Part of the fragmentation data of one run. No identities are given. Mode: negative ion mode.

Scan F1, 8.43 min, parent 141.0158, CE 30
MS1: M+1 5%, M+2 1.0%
129.880:82 116.090:100 110.869:73 109.911:65 100.924:67 99.894:78 97.088:69 95.091:82 84.913:66 82.096:65

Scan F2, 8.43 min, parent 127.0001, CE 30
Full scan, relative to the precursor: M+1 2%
102.419:99 88.614:87 85.189:99 84.119:100 76.618:93

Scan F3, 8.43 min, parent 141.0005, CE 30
127.089:84 98.955:100 93.055:74

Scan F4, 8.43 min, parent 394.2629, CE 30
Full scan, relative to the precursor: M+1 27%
253.584:43 232.182:40 220.718:100 191.584:42 139.336:46 138.429:41 81.318:45 74.944:43 74.879:41

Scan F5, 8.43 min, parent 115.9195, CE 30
115.920:100 99.925:26 89.013:41

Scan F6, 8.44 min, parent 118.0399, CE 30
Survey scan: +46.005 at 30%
118.040:100 100.925:12 91.029:17

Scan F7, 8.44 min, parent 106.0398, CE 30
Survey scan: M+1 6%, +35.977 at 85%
106.040:100 72.851:3

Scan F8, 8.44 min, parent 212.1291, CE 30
156.011:21 148.112:100 146.097:50 141.000:28 136.043:20 134.027:5 92.049:27

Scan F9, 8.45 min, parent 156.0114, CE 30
156.012:100 129.044:2 92.049:38

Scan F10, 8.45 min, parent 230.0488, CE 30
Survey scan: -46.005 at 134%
219.667:100 219.646:55 184.043:93 179.955:57 159.500:55 130.450:61 122.271:50 103.722:55 100.677:58

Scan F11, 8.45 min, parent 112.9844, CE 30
110.854:100 97.595:94

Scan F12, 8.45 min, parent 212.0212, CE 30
156.012:18 148.112:100 146.096:47 141.000:27 136.043:19 92.049:29

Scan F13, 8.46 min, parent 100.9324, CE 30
100.932:100 99.925:73

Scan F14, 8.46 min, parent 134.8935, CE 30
134.894:100 108.073:1 99.924:2 95.002:1

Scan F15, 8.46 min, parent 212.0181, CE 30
212.015:7 156.011:21 148.112:100 146.097:48 141.000:29 136.043:21 92.049:30

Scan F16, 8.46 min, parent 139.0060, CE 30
139.006:44 96.959:100 85.684:4

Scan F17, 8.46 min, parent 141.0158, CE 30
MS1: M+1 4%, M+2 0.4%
135.204:90 132.745:92 113.476:95 89.685:100 71.999:92

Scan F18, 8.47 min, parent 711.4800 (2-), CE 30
415.227:15 389.210:8 281.249:54 280.236:5 279.233:100 253.217:47 152.995:18 78.958:4

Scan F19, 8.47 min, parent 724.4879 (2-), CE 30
415.226:15 281.249:39 280.236:8 279.233:100 152.995:13

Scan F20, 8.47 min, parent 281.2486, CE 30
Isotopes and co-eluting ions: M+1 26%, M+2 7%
281.249:100 154.970:1

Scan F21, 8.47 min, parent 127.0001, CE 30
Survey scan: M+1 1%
122.323:91 107.450:87 73.412:82 71.574:100

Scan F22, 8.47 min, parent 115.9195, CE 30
115.919:100 99.924:18 89.013:73

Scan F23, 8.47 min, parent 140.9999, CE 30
129.550:92 117.869:100 71.601:99

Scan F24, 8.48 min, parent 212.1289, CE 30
156.011:21 148.112:100 146.096:44 141.000:34 136.043:22 134.027:6 92.049:29

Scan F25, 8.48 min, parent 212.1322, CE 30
156.012:16 148.112:100 146.097:46 141.001:28 136.043:23 134.027:5 92.049:29

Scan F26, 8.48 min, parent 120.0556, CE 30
120.055:100 79.029:7 75.951:8

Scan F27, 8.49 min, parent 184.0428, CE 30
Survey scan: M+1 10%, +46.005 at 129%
184.043:100 178.804:1 166.032:12 157.051:1 94.979:4 78.984:1 76.969:5

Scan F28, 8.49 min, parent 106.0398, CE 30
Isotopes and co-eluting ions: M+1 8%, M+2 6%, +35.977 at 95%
106.040:100 92.346:4 81.345:4 79.840:4

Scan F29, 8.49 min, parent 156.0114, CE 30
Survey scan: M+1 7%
156.012:100 129.044:2 92.049:42 79.980:2

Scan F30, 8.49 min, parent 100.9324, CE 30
100.932:100 96.309:1 89.061:1 76.226:1

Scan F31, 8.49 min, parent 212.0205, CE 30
156.012:23 148.112:100 146.097:44 141.000:29 136.043:18 134.027:7 92.049:29

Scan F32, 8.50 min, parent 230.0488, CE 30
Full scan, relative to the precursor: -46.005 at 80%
224.284:45 217.581:100 217.561:65 184.042:62 172.271:51

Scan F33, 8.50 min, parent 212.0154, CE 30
156.012:20 148.112:100 146.097:40 141.000:31 136.043:20 134.027:6 92.049:27

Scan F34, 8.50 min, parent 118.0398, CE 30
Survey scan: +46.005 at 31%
118.040:100 91.029:47 72.055:10

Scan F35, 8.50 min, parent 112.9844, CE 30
86.167:100 81.664:96

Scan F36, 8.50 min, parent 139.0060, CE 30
139.006:36 125.848:5 96.959:100 77.255:5 76.245:4

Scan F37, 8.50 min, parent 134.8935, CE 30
134.894:100 128.165:1 112.815:1

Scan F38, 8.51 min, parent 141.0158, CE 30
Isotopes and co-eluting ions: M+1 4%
141.019:100 129.875:78 122.094:73 109.842:70 105.073:72 97.918:74 93.112:70 86.930:86 82.112:69 78.888:75

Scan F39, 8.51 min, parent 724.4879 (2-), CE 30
415.226:12 281.249:39 280.237:6 279.233:100 152.995:13

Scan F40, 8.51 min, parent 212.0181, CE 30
156.012:20 148.112:100 146.096:47 141.000:31 136.043:22 134.027:6 92.049:32

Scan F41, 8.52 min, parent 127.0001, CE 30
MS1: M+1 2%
110.426:100

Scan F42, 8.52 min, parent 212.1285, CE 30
156.011:20 148.112:100 146.097:45 141.001:31 136.043:25 134.027:5 92.049:32

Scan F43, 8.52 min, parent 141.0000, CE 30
108.726:100

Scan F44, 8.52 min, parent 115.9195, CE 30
115.920:100 89.013:84 81.022:16

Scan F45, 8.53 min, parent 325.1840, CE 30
325.185:100 183.011:1

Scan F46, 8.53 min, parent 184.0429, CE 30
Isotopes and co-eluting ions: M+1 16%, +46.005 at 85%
184.043:100 182.027:1 166.032:12 94.980:4 76.969:4

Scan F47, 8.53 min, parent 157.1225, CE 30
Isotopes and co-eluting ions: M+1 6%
157.122:96 130.040:8 113.925:100 98.938:31

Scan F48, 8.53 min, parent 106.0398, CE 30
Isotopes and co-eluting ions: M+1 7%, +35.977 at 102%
106.040:100 85.169:4

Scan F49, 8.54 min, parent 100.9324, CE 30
100.932:100 97.463:1 95.507:1

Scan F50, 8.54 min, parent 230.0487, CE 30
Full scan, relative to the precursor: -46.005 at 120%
220.387:67 220.365:100 173.488:71 134.781:76 96.713:62 79.503:65

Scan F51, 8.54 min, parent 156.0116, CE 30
156.012:100 129.045:2 92.049:43 79.980:2

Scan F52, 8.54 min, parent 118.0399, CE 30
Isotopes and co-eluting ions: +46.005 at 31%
118.040:100 91.029:45 77.013:10

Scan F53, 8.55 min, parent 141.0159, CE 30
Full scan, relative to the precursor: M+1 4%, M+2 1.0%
141.020:100 130.426:94 97.033:91 73.329:96 73.065:90 70.403:92

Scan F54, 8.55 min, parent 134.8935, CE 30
134.894:100 115.334:2 90.750:2 89.496:2

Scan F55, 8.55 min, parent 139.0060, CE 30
139.006:32 96.959:100 80.676:5

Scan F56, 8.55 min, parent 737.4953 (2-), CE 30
415.226:14 307.265:34 281.250:6 280.236:6 279.233:100 152.994:12

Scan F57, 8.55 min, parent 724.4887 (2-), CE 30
415.226:12 282.253:7 281.249:38 280.236:17 279.233:100 152.995:13

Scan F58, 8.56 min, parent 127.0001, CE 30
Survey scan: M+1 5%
120.979:100 71.233:95

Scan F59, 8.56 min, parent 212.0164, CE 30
156.012:21 148.112:100 146.097:43 141.000:30 136.043:20 92.049:31

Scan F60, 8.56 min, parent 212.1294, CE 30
156.011:20 148.112:100 146.096:43 141.000:31 136.043:22 134.027:6 92.049:26

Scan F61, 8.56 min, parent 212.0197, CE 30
156.012:20 148.112:100 146.097:44 141.001:28 136.043:21 92.049:32

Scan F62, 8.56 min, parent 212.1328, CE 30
212.137:7 156.011:19 148.112:100 146.097:44 141.000:31 136.043:20 134.027:6 92.049:28

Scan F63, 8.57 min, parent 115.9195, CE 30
115.919:100 99.925:18 89.013:53

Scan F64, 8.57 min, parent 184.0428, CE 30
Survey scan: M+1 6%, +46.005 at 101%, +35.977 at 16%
184.043:100 182.027:1 166.032:12 157.051:3 145.093:1 94.979:2 76.969:5 76.001:1

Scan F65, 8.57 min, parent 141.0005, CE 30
118.198:98 117.762:95 82.839:100 82.589:87

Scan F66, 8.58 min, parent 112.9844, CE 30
98.732:96 70.393:100

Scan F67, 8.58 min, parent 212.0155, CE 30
156.012:17 148.112:100 146.096:44 141.001:28 136.043:25 92.049:25

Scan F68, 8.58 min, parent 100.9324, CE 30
100.966:1 100.932:100 99.925:82

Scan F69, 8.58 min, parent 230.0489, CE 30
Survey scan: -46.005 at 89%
217.578:100 217.559:98 190.734:76 129.462:61 94.902:65 74.709:61 71.599:60 70.218:60

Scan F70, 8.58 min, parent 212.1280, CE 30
156.011:22 148.112:100 146.096:45 141.000:30 136.043:21 134.027:5 92.049:27

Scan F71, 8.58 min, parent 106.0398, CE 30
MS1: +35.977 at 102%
106.040:100

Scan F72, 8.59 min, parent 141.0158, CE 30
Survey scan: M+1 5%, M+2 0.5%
97.138:100 81.853:93

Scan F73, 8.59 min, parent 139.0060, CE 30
139.006:46 96.959:100

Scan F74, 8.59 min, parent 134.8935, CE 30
134.894:100 99.925:1

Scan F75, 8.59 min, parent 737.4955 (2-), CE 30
415.227:17 307.264:19 305.249:25 281.249:28 280.238:5 279.233:100 152.995:15

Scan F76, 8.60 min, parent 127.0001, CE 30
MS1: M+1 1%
108.890:100 77.611:96

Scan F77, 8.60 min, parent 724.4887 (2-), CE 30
415.225:12 282.253:7 281.249:41 280.236:19 279.233:100 213.973:6 152.995:17

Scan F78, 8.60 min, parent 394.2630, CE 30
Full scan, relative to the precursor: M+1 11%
354.605:46 219.315:100 171.564:44 149.213:44 87.436:47

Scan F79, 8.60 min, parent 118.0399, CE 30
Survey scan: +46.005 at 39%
118.040:100 110.109:10 96.978:9 91.029:42 87.074:9

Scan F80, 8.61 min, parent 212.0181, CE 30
156.012:25 148.112:100 146.097:49 141.000:31 136.043:18 92.049:33

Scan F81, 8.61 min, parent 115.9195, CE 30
115.920:100 99.924:25 89.013:51

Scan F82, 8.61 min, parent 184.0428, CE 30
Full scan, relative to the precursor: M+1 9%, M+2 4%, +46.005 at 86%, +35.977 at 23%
184.043:100 182.027:1 166.032:14 157.051:1 94.979:3 89.912:1 76.969:6

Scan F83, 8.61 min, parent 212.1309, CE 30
156.011:22 148.112:100 146.096:47 141.000:34 136.043:22 134.027:6 92.049:28

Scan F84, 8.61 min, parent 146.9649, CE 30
84.095:77 77.442:100 72.841:83 71.099:84

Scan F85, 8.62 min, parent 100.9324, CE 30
100.932:100 99.925:66

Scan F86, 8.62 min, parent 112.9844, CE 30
105.040:100 79.078:78 78.232:90 78.190:75

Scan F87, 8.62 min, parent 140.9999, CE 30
110.766:100 94.614:82 83.370:89 75.630:87

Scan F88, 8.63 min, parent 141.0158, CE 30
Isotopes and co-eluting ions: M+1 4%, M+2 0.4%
141.020:100 98.955:21 76.883:18

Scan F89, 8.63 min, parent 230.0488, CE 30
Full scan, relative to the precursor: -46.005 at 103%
219.782:100 184.043:83 106.988:50 98.799:45

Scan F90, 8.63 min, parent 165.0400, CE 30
165.040:28 149.009:100 74.989:4

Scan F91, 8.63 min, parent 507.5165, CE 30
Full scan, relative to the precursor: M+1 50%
507.515:100 475.156:1 447.353:1 170.976:1 136.938:1 126.885:1 126.875:1

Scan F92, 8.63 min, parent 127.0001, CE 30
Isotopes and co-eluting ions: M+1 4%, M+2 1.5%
84.990:100 70.623:82

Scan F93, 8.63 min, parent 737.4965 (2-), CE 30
415.226:15 307.265:12 306.250:5 305.249:26 282.251:8 281.249:35 280.236:18 279.233:100 152.995:17 78.958:4

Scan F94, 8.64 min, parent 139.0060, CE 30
139.006:45 96.959:100

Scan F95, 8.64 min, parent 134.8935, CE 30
134.894:100 130.952:1 103.525:2 77.241:2

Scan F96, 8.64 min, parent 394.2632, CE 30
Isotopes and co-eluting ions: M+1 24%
282.694:41 261.167:43 217.579:100 134.739:37

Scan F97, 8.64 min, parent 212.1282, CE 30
156.012:21 148.112:100 146.096:49 141.000:29 136.043:23 134.027:7 92.049:29

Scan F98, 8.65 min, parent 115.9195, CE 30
115.920:100 99.925:12 89.013:31 85.036:5

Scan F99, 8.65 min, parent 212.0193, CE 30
156.012:19 148.112:100 146.096:49 141.000:30 136.043:19 92.049:30

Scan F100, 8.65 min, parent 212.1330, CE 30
156.011:22 148.112:100 146.097:43 141.001:28 136.043:19 134.027:6 92.049:31

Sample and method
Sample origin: Homo sapiens
Acquired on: Thermo Q Exactive HF hybrid Orbitrap
Study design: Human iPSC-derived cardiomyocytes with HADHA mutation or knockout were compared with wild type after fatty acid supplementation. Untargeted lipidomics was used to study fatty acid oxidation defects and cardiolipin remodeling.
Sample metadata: material: iPSC-derived cardiomyocytes; mass range: lowmz; time: 6 days; method: reversed phase C18, negative mode; treatment: fatty acid supplementation; genotype: HADHA mutant
Dataset: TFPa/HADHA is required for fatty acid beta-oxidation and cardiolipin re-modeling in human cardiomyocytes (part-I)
